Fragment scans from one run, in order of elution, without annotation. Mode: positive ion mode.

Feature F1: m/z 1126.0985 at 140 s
188.071(100)
189.074(20)
203.029(3)
205.097(96)
206.100(22)
349.173(4)
522.195(3)
922.011(21)
922.990(4)

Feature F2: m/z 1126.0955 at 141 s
118.068(2)
143.076(2)
146.065(4)
160.095(2)
175.060(2)
176.059(2)
188.072(71)
189.076(17)
205.060(2)
205.097(100)
206.102(9)
217.083(2)
307.125(2)
397.194(1)
397.770(2)
679.166(2)
922.002(16)
923.013(4)

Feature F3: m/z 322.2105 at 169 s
84.085(4)
109.081(3)
128.110(3)
149.109(4)
151.125(100)
152.128(11)
163.125(4)
164.134(4)
177.139(3)
178.146(3)
217.173(3)
219.184(8)
234.195(6)
235.180(33)
236.183(7)
236.210(5)
276.204(13)
278.221(37)
279.226(8)
280.200(14)
281.203(3)
322.211(27)

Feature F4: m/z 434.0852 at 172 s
143.082(3)
150.060(2)
162.058(45)
163.059(4)
175.116(2)
185.161(3)
190.050(12)
191.054(6)
197.051(2)
208.061(29)
209.062(5)
230.041(100)
235.136(2)
244.166(3)
264.021(4)
273.143(3)
282.026(13)
283.026(4)
289.196(2)
300.031(3)
332.160(3)
431.225(3)

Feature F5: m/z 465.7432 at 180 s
84.089(4)
113.111(7)
129.110(3)
130.044(4)
155.121(27)
158.107(3)
173.095(3)
183.115(9)
184.099(3)
187.108(12)
199.115(4)
201.080(4)
201.124(100)
202.128(10)
226.112(4)
227.103(4)
231.088(3)
258.143(3)
276.158(4)
327.167(4)
328.145(3)
449.230(8)

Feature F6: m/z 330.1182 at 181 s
84.087(11)
103.058(3)
104.053(10)
105.061(32)
106.065(3)
110.078(3)
111.058(5)
120.086(17)
121.086(3)
130.068(3)
132.047(100)
133.050(7)
134.066(4)
136.076(6)
137.048(15)
147.047(3)
157.101(5)
169.077(3)
187.085(5)
193.100(4)
216.115(7)
244.107(18)

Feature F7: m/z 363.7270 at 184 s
86.099(11)
102.062(9)
112.089(11)
129.068(10)
129.107(17)
132.050(14)
137.087(9)
155.122(10)
157.137(11)
169.098(18)
176.074(12)
186.125(10)
188.068(9)
202.116(11)
204.137(12)
233.093(12)
244.104(9)
263.098(9)
267.130(9)
284.119(9)
330.115(53)
348.129(100)

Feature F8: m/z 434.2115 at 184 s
101.077(9)
120.084(46)
121.089(10)
129.107(7)
137.062(9)
171.146(10)
175.118(25)
177.105(12)
196.081(10)
198.131(9)
203.115(9)
217.087(10)
221.128(100)
245.069(11)
245.130(13)
246.079(9)
249.122(9)
259.111(9)
262.144(10)
375.230(28)
376.232(7)
414.204(13)

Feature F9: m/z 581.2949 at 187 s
130.089(11)
174.085(8)
175.120(9)
177.102(8)
182.076(7)
202.082(24)
213.124(15)
230.121(7)
233.100(8)
245.115(8)
273.120(100)
274.128(13)
275.148(8)
287.137(7)
375.179(7)
382.220(8)
392.207(12)
420.188(8)
457.267(11)
460.714(8)
475.742(8)
581.287(13)

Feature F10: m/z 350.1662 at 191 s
83.067(7)
95.066(7)
110.072(9)
120.087(9)
123.058(84)
132.048(10)
144.051(13)
146.063(16)
162.056(100)
171.121(7)
181.096(8)
184.091(10)
185.087(7)
189.102(7)
192.070(11)
203.081(7)
205.065(7)
207.084(10)
220.008(7)
237.084(52)
238.083(7)
248.088(7)

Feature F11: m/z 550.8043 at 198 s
102.041(10)
115.091(13)
129.109(10)
143.120(62)
144.125(16)
157.099(9)
171.114(100)
172.075(11)
173.125(10)
175.120(29)
183.112(11)
188.139(11)
197.133(14)
213.125(11)
215.141(10)
230.113(10)
242.147(29)
343.176(10)
345.146(11)
420.175(16)
473.275(26)
549.251(13)

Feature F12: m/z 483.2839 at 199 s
147.115(43)
169.127(29)
183.150(24)
185.094(71)
186.097(22)
187.144(28)
195.075(28)
206.115(25)
213.088(37)
251.127(24)
274.110(23)
294.183(23)
294.219(37)
296.127(100)
314.136(60)
315.130(33)
322.176(28)
345.254(22)
442.271(52)
442.319(39)
481.230(21)
481.262(34)

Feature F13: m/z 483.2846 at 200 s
120.084(3)
135.120(4)
136.081(4)
185.094(10)
187.147(6)
195.083(6)
201.127(3)
212.109(4)
213.086(7)
213.154(4)
251.126(16)
253.140(100)
254.143(15)
273.129(3)
294.188(3)
296.123(9)
314.132(8)
393.247(4)
411.268(6)
412.247(3)
442.298(4)
481.269(4)

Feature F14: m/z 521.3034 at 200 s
86.103(30)
157.097(17)
157.135(40)
159.078(12)
167.082(18)
169.135(41)
170.139(12)
185.093(25)
185.132(100)
186.132(20)
187.074(10)
197.130(18)
227.141(15)
242.114(10)
266.151(12)
272.159(21)
293.148(21)
298.170(13)
360.192(19)
385.200(13)
385.733(18)
473.280(30)

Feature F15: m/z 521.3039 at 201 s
116.070(10)
157.100(38)
157.137(43)
169.135(43)
175.119(15)
185.091(23)
185.129(100)
186.094(10)
186.137(12)
197.128(28)
199.145(10)
200.106(10)
201.120(12)
216.141(10)
247.106(9)
266.150(22)
272.161(29)
284.154(12)
293.147(20)
343.178(14)
385.725(23)
473.278(21)

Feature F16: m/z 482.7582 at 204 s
86.103(19)
110.073(9)
129.106(16)
136.079(22)
142.122(6)
158.096(6)
187.144(100)
188.152(13)
213.087(11)
215.139(91)
216.142(6)
249.133(6)
250.120(9)
251.120(7)
253.127(10)
254.136(6)
282.188(7)
284.106(6)
321.677(6)
328.224(10)
414.238(6)
425.210(31)

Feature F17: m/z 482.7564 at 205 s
86.101(9)
115.093(8)
116.074(10)
120.085(14)
175.118(20)
187.146(100)
188.148(10)
197.127(8)
200.138(6)
201.123(6)
213.087(13)
215.139(73)
216.143(8)
220.124(6)
226.122(7)
229.157(13)
253.150(12)
285.147(6)
300.111(8)
309.147(7)
338.193(6)
425.206(18)

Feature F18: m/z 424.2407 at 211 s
82.067(5)
100.080(53)
102.086(4)
110.076(13)
116.073(13)
118.090(100)
119.095(6)
120.079(6)
123.116(4)
128.075(20)
136.079(5)
145.103(5)
156.078(4)
162.052(4)
166.087(6)
169.136(8)
187.088(4)
191.008(4)
201.070(4)
213.123(6)
231.168(26)
309.071(5)

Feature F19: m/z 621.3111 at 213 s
116.077(17)
120.082(19)
143.090(13)
169.136(16)
171.119(13)
178.075(18)
187.143(19)
231.109(15)
253.149(16)
263.139(34)
265.156(26)
279.135(14)
393.967(35)
395.969(17)
413.972(18)
415.972(22)
455.986(30)
476.002(15)
477.990(27)
540.006(100)
541.001(21)
558.022(31)

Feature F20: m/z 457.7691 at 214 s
120.086(17)
129.105(23)
130.087(19)
136.082(10)
147.117(16)
169.136(16)
185.165(18)
186.129(14)
197.129(100)
200.139(11)
203.123(13)
214.160(11)
215.139(74)
216.147(17)
243.133(21)
244.138(16)
246.184(16)
300.180(10)
328.169(38)
377.219(25)
427.236(19)
428.243(10)

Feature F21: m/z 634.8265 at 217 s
116.074(21)
136.078(29)
235.109(19)
236.112(12)
263.139(100)
279.132(15)
293.147(21)
313.177(16)
323.162(47)
331.184(17)
341.169(25)
349.195(17)
359.180(19)
377.189(19)
426.198(20)
440.227(17)
470.228(28)
488.236(15)
506.248(18)
555.281(27)
585.293(51)
621.308(32)

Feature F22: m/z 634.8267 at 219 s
116.079(16)
120.084(13)
136.077(26)
235.104(14)
263.137(100)
293.147(15)
295.165(24)
313.175(23)
323.160(25)
331.184(25)
341.165(22)
359.180(22)
377.193(23)
426.199(17)
440.211(25)
470.236(24)
488.237(18)
506.250(16)
524.254(13)
555.281(15)
585.293(17)
621.307(17)

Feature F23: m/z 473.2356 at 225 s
97.080(5)
107.057(14)
114.105(52)
116.075(6)
120.087(9)
131.133(17)
137.060(8)
161.063(6)
177.056(8)
187.148(9)
191.075(7)
219.063(12)
223.076(21)
255.102(100)
256.103(17)
279.104(10)
297.111(100)
298.114(21)
315.122(37)
316.122(10)
414.192(12)
473.238(40)

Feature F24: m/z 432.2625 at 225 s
86.103(8)
95.091(4)
102.098(4)
115.043(4)
120.083(4)
123.123(9)
130.054(4)
136.077(18)
137.083(5)
147.114(4)
159.067(10)
171.112(4)
215.100(6)
216.124(100)
217.127(18)
242.135(4)
249.156(4)
260.195(5)
279.098(9)
328.183(5)
378.163(8)
430.239(12)

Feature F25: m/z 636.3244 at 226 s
263.138(100)
264.138(11)
279.138(14)
293.147(15)
295.165(22)
297.144(13)
313.172(18)
323.159(52)
331.185(17)
341.168(24)
346.196(11)
349.194(14)
359.179(24)
377.185(19)
426.200(20)
440.219(16)
470.226(33)
488.235(13)
506.250(19)
555.280(20)
585.296(45)
621.312(43)

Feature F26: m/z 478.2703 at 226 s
86.104(5)
116.075(24)
120.084(44)
121.087(8)
130.054(10)
133.068(11)
142.126(6)
143.119(8)
144.083(7)
162.092(8)
163.089(7)
175.117(6)
187.146(100)
188.147(6)
196.071(9)
198.092(7)
211.088(6)
215.137(17)
221.128(6)
229.065(10)
263.135(22)
297.111(6)

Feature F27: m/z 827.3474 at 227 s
199.180(8)
223.108(7)
227.108(8)
227.170(8)
236.139(6)
253.161(8)
254.163(6)
261.118(6)
261.139(9)
295.061(21)
329.180(7)
411.155(20)
412.154(14)
465.154(7)
514.206(7)
547.205(17)
548.212(11)
575.116(7)
575.198(100)
576.204(44)
577.206(11)
827.343(10)

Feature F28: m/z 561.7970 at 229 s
116.074(22)
136.073(13)
172.106(13)
173.129(11)
185.162(11)
201.121(11)
209.145(10)
212.138(9)
217.138(100)
219.134(9)
229.160(15)
234.140(11)
241.118(9)
245.131(51)
246.140(10)
263.140(31)
301.174(18)
302.161(9)
371.144(9)
484.295(12)
559.246(9)
560.273(14)

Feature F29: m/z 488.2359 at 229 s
102.059(5)
108.048(20)
110.074(4)
120.085(13)
122.064(26)
126.059(10)
130.088(4)
138.058(33)
148.042(7)
166.052(100)
167.055(8)
170.120(10)
211.142(4)
217.139(14)
218.139(5)
245.128(8)
251.139(3)
277.156(4)
280.129(4)
295.165(11)
341.170(5)
488.236(12)

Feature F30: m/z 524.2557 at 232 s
86.102(12)
110.070(5)
118.089(6)
120.084(13)
136.078(14)
157.062(5)
170.085(5)
171.114(5)
180.102(5)
183.157(5)
195.064(5)
200.087(12)
213.123(5)
215.093(6)
218.102(100)
228.096(5)
229.123(5)
245.113(11)
331.187(17)
333.137(4)
340.161(4)
521.296(5)

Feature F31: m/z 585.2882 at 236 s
116.075(6)
120.086(5)
122.066(4)
126.057(3)
136.080(2)
138.057(16)
139.062(4)
148.041(5)
166.052(100)
167.053(7)
168.061(3)
170.122(3)
185.164(3)
199.177(3)
212.113(2)
251.138(9)
277.152(5)
295.163(21)
296.165(4)
541.221(2)
541.271(3)
585.285(6)

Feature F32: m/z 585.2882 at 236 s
116.072(9)
120.083(7)
122.064(11)
126.058(7)
136.061(4)
138.057(25)
148.042(4)
166.051(100)
167.054(11)
187.144(4)
188.130(7)
199.109(4)
213.121(4)
217.142(4)
233.163(8)
243.151(5)
251.137(10)
277.155(6)
295.163(21)
296.164(5)
541.254(10)
585.291(20)

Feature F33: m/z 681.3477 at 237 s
104.057(15)
155.125(6)
158.100(7)
175.123(6)
177.063(8)
203.121(100)
204.124(13)
215.140(7)
231.114(39)
263.140(13)
304.161(12)
343.197(8)
345.157(15)
358.132(21)
417.252(13)
460.191(10)
530.324(18)
531.317(6)
661.365(19)
663.355(6)
678.309(6)
681.339(6)

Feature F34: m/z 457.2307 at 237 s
86.091(4)
98.060(4)
107.054(14)
126.095(18)
133.069(5)
136.044(8)
144.103(12)
175.119(4)
180.101(4)
183.145(7)
206.117(100)
207.119(15)
211.145(6)
223.159(5)
229.123(5)
249.165(4)
282.163(4)
291.167(4)
292.156(14)
302.113(4)
309.137(5)
309.178(23)

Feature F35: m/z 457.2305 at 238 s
91.059(7)
107.053(32)
110.077(14)
120.085(17)
126.098(28)
127.099(10)
136.041(24)
144.103(17)
156.086(10)
159.042(7)
169.093(9)
180.087(14)
197.093(10)
199.186(9)
201.135(8)
206.117(100)
207.126(15)
208.124(9)
253.074(11)
291.167(12)
292.150(15)
309.179(21)

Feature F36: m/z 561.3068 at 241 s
120.085(100)
121.089(12)
145.103(10)
175.119(21)
177.062(10)
177.105(27)
207.112(42)
208.108(9)
217.101(20)
229.123(13)
235.109(55)
238.073(13)
269.167(9)
274.119(78)
292.125(51)
293.132(14)
411.203(31)
412.209(18)
498.294(9)
508.270(9)
516.328(11)
559.301(13)

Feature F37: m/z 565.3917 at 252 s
124.112(8)
136.079(13)
149.101(7)
156.082(11)
164.075(7)
175.128(8)
180.103(11)
191.132(8)
193.111(9)
196.017(8)
199.181(8)
211.153(10)
242.083(7)
257.079(8)
260.137(7)
261.076(7)
265.123(10)
273.155(9)
274.078(8)
563.315(12)
563.363(9)
565.392(100)

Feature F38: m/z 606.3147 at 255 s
107.051(6)
116.076(4)
120.083(2)
205.134(4)
206.118(100)
207.122(9)
222.115(5)
235.111(2)
236.129(5)
237.133(3)
277.190(33)
278.193(11)
293.188(4)
295.162(3)
359.162(6)
425.249(5)
440.254(41)
441.254(13)
442.270(3)
458.263(32)
459.267(7)
606.312(4)

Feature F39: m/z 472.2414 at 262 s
98.063(3)
111.075(2)
125.064(5)
139.079(3)
159.118(3)
168.068(4)
168.098(4)
173.132(4)
174.152(3)
179.095(3)
180.103(100)
181.105(14)
221.090(3)
226.102(3)
246.119(3)
255.222(3)
263.144(3)
301.206(4)
303.168(9)
347.157(13)
351.183(3)
381.096(3)

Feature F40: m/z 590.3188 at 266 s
206.119(6)
207.123(1)
271.144(1)
277.190(4)
301.155(1)
325.155(1)
343.163(51)
344.171(100)
345.177(13)
424.256(4)
425.253(1)
442.266(3)
466.237(1)
467.238(1)
468.247(28)
469.255(16)
470.262(4)

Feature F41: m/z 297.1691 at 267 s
96.084(10)
110.064(9)
124.077(20)
125.091(7)
126.093(21)
136.078(18)
163.112(8)
164.070(13)
180.112(6)
211.119(14)
212.126(8)
225.136(10)
251.148(8)
252.172(7)
267.127(9)
270.134(12)
271.138(8)
283.147(18)
284.147(15)
285.160(100)
286.159(19)
295.200(9)

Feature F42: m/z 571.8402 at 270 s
86.102(35)
116.074(12)
120.082(14)
174.089(10)
175.122(35)
179.072(9)
199.180(100)
200.186(23)
201.121(9)
227.176(39)
229.114(18)
262.104(11)
263.140(15)
293.146(14)
309.145(19)
311.159(9)
342.199(38)
343.202(15)
425.247(14)
455.279(9)
516.307(13)
570.319(9)

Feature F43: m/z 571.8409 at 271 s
86.099(14)
175.119(18)
183.072(6)
199.181(100)
200.187(19)
201.120(13)
227.174(51)
229.115(10)
230.123(7)
309.139(7)
311.172(8)
319.163(6)
342.203(31)
343.203(11)
355.260(19)
374.269(8)
383.191(6)
386.205(9)
403.224(8)
454.259(6)
516.316(9)
570.331(8)

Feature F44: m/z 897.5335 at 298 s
159.118(2)
221.153(2)
229.151(3)
246.199(2)
312.241(2)
338.253(5)
355.262(75)
356.264(25)
357.258(2)
371.253(8)
372.266(6)
373.271(100)
374.279(29)
389.262(3)
391.281(5)
431.273(5)
489.316(2)
491.330(3)
506.183(2)
664.365(2)
732.685(2)
855.537(3)

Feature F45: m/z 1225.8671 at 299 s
355.260(12)
356.264(3)
373.272(37)
374.275(10)
375.279(1)
391.282(30)
392.286(9)
409.293(15)
410.296(4)
799.569(1)
817.581(100)
818.584(49)
819.588(15)
820.588(2)

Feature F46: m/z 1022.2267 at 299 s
355.262(33)
356.267(13)
357.269(1)
371.257(1)
373.272(100)
374.276(28)
375.284(3)
391.282(59)
392.230(1)
392.287(17)
393.287(2)
407.273(1)
409.296(18)
410.297(7)
411.297(2)
615.268(1)
817.581(47)
818.511(2)
818.582(27)
819.582(7)
820.592(2)

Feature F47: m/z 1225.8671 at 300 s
337.256(1)
343.259(1)
355.262(36)
356.264(9)
357.266(1)
371.258(1)
373.271(100)
374.276(30)
375.279(4)
389.259(1)
391.283(49)
392.287(15)
393.286(2)
395.287(1)
407.274(1)
409.291(12)
410.298(3)
799.552(1)
817.581(23)
818.586(12)
819.592(4)

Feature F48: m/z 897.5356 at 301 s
229.152(3)
313.224(5)
337.249(7)
353.241(4)
355.262(67)
356.263(17)
371.254(9)
373.273(100)
374.274(37)
375.282(3)
377.267(3)
389.271(5)
391.280(7)
392.286(4)
395.284(7)
431.283(3)
432.284(3)
487.232(4)
489.229(2)
489.314(5)
799.562(2)
800.579(2)

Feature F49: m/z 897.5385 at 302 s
102.062(4)
145.104(4)
193.138(5)
241.195(5)
355.265(81)
356.263(33)
359.174(5)
371.262(11)
372.255(4)
373.272(100)
374.274(40)
391.274(8)
395.290(5)
409.294(4)
432.278(4)
453.244(5)
454.336(4)
484.133(4)
487.295(5)
488.229(5)
489.325(4)
554.289(5)

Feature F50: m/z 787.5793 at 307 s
86.103(3)
125.097(3)
140.074(3)
159.117(3)
175.095(4)
199.184(4)
241.195(3)
273.184(7)
290.213(4)
315.137(3)
344.254(4)
355.264(4)
361.163(3)
361.284(73)
362.286(11)
373.261(3)
379.293(100)
380.297(30)
381.300(4)
408.273(3)
506.262(4)
536.755(3)

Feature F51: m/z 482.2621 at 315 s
105.073(8)
120.083(11)
124.116(8)
130.068(12)
132.085(7)
151.078(7)
152.127(7)
158.098(36)
159.099(13)
160.074(17)
176.109(100)
177.112(14)
184.098(8)
188.144(58)
189.145(8)
203.113(9)
207.140(9)
208.070(12)
245.165(28)
289.190(69)
317.185(9)
365.231(11)

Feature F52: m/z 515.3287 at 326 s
126.026(16)
151.117(8)
152.120(9)
162.056(11)
175.156(9)
178.165(8)
184.071(8)
190.052(9)
195.100(21)
201.157(8)
208.066(11)
227.179(13)
275.201(11)
307.246(9)
313.218(7)
319.248(10)
337.257(11)
393.122(13)
429.264(8)
462.259(9)
513.302(17)
515.332(100)

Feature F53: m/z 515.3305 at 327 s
105.075(6)
135.118(8)
158.157(7)
166.094(7)
184.072(7)
191.142(8)
195.103(16)
201.129(6)
202.174(6)
204.141(7)
228.044(7)
233.077(6)
241.193(6)
273.146(6)
337.253(8)
338.248(6)
393.122(25)
462.273(8)
464.273(8)
513.305(6)
513.359(7)
515.332(100)

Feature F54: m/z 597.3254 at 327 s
135.004(8)
169.071(7)
180.103(100)
181.107(33)
204.077(8)
208.066(8)
210.087(25)
211.095(15)
228.101(8)
229.110(7)
238.053(10)
238.087(76)
239.083(14)
256.096(15)
295.175(7)
323.178(23)
324.183(16)
335.232(6)
351.174(15)
368.180(9)
401.168(6)
464.269(6)

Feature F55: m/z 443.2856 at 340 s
77.043(4)
108.057(5)
113.065(4)
119.088(6)
121.109(4)
129.073(4)
135.084(4)
147.122(7)
149.099(12)
150.106(4)
152.079(4)
153.106(9)
169.123(4)
171.031(4)
174.105(4)
189.125(7)
215.117(6)
253.150(5)
269.184(4)
282.028(4)
425.255(5)
443.287(100)

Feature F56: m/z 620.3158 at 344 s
148.007(15)
177.054(10)
180.111(12)
202.083(29)
230.043(63)
311.946(11)
313.150(14)
315.170(28)
318.216(11)
326.149(14)
373.962(10)
452.277(11)
455.983(19)
475.988(14)
477.991(52)
484.245(19)
502.263(12)
540.010(100)
541.001(10)
558.017(28)
617.321(10)
620.321(19)

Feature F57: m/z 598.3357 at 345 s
126.023(14)
146.065(10)
162.057(100)
166.087(9)
180.104(90)
181.107(25)
189.161(8)
190.053(63)
191.052(11)
199.146(13)
208.061(74)
213.166(13)
227.142(9)
241.195(8)
303.170(14)
304.176(11)
319.239(12)
337.247(24)
338.255(14)
355.236(7)
462.263(43)
463.268(11)

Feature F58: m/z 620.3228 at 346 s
127.079(15)
165.090(14)
201.134(12)
202.084(24)
230.042(60)
279.232(14)
313.156(22)
315.164(16)
331.957(22)
351.964(16)
353.936(13)
393.968(40)
395.260(16)
395.318(12)
476.001(25)
477.987(33)
502.261(37)
520.262(22)
540.008(100)
541.013(23)
558.024(18)
620.324(37)

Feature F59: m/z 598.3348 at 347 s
121.104(4)
126.024(8)
162.056(100)
163.061(13)
164.065(4)
180.104(38)
181.105(4)
189.165(4)
190.050(56)
191.052(9)
199.147(8)
208.062(66)
209.064(5)
227.141(4)
310.265(5)
319.239(6)
337.249(19)
338.257(4)
355.262(9)
462.261(10)
463.271(7)
464.271(4)

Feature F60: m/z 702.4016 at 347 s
116.075(7)
149.096(6)
184.075(23)
199.174(5)
229.155(7)
242.142(6)
265.216(5)
287.171(10)
289.152(7)
293.207(7)
297.169(5)
309.196(6)
333.180(100)
334.184(18)
337.239(6)
357.248(6)
382.312(5)
402.246(6)
411.188(6)
424.176(6)
474.251(12)
587.328(6)

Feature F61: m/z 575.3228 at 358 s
98.990(7)
116.075(9)
124.113(11)
145.030(7)
156.048(7)
158.100(18)
171.079(8)
172.091(10)
172.121(16)
183.064(13)
206.103(20)
229.155(15)
271.180(100)
272.187(22)
273.192(8)
299.173(35)
300.178(15)
319.186(24)
345.159(9)
358.176(7)
449.161(9)
455.302(7)

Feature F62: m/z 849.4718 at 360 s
119.088(13)
130.091(2)
135.086(3)
136.085(3)
229.156(3)
281.136(8)
295.119(2)
315.159(2)
316.177(3)
415.208(16)
416.219(7)
417.239(2)
437.087(2)
437.192(100)
438.195(22)
439.200(3)
480.250(8)
481.243(3)
525.308(2)
621.319(2)
622.352(2)
807.990(5)

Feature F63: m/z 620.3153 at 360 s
145.030(8)
148.008(22)
177.057(27)
191.055(7)
230.043(100)
231.044(11)
393.966(15)
395.253(9)
413.261(28)
413.985(7)
414.271(11)
455.987(16)
475.991(17)
484.247(15)
485.259(7)
502.254(15)
503.263(9)
520.270(17)
540.009(54)
541.004(8)
558.023(12)
620.323(43)

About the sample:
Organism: Mus musculus
Mass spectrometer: maXis 4G
Treatment: taurocholic acid gavage
Material: feces
Extract: methanol-water (7:3)
Data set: Bile acids gavage experiment
Accession: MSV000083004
